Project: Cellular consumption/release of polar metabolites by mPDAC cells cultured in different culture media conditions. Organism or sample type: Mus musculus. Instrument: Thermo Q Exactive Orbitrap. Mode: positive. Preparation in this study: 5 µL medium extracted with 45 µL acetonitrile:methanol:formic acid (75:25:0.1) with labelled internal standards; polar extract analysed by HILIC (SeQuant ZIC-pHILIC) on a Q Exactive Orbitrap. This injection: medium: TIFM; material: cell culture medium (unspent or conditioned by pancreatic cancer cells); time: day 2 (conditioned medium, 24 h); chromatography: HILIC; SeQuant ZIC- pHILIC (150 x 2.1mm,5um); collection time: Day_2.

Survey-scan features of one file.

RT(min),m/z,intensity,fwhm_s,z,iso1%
7.30,142.117,4.6e4,22,-,-
7.30,261.081,4.2e4,7,-,-
7.30,250.179,4.0e4,17,-,-
7.32,296.157,5.1e5,11,-,-
7.32,146.083,1.9e5,8,-,-
7.32,264.167,1.8e5,14,-,-
7.32,191.093,1.2e5,13,-,-
7.32,426.045,1.1e5,15,-,-
7.32,205.090,4.7e4,14,-,-
7.32,106.981,4.7e4,13,-,-
7.32,202.108,4.6e4,23,-,-
7.32,151.087,4.4e4,18,-,-
7.32,218.139,4.1e4,8,-,-
7.32,163.076,3.9e4,12,-,-
7.34,269.071,1.5e5,13,-,-
7.34,248.114,1.3e5,17,-,-
7.34,167.101,1.2e5,17,-,-
7.34,289.161,7.9e4,11,-,-
7.34,166.094,7.9e4,16,-,-
7.34,408.370,5.9e4,14,-,-
7.34,262.125,5.8e4,18,-,-
7.34,186.113,5.6e4,16,-,-
7.34,297.218,4.4e4,18,-,-
7.36,185.129,1.6e5,65,-,-
7.36,267.167,1.0e5,11,-,-
7.36,334.191,7.7e4,19,-,-
7.36,219.077,7.5e4,42,-,-
7.36,227.140,5.9e4,23,-,-
7.38,218.093,3.6e5,11,-,-
7.38,129.066,2.0e5,13,-,-
7.38,194.103,1.6e5,26,-,-
7.38,227.044,9.3e4,10,-,-
7.38,225.099,6.2e4,11,-,-
7.38,214.181,5.4e4,14,-,-
7.38,205.120,4.9e4,23,-,-
7.38,648.463,4.0e4,7,-,-
7.38,184.097,4.0e4,5,-,-
7.38,126.067,3.8e4,8,-,-
7.40,196.111,7.0e5,10,-,-
7.40,172.061,4.6e5,8,-,-
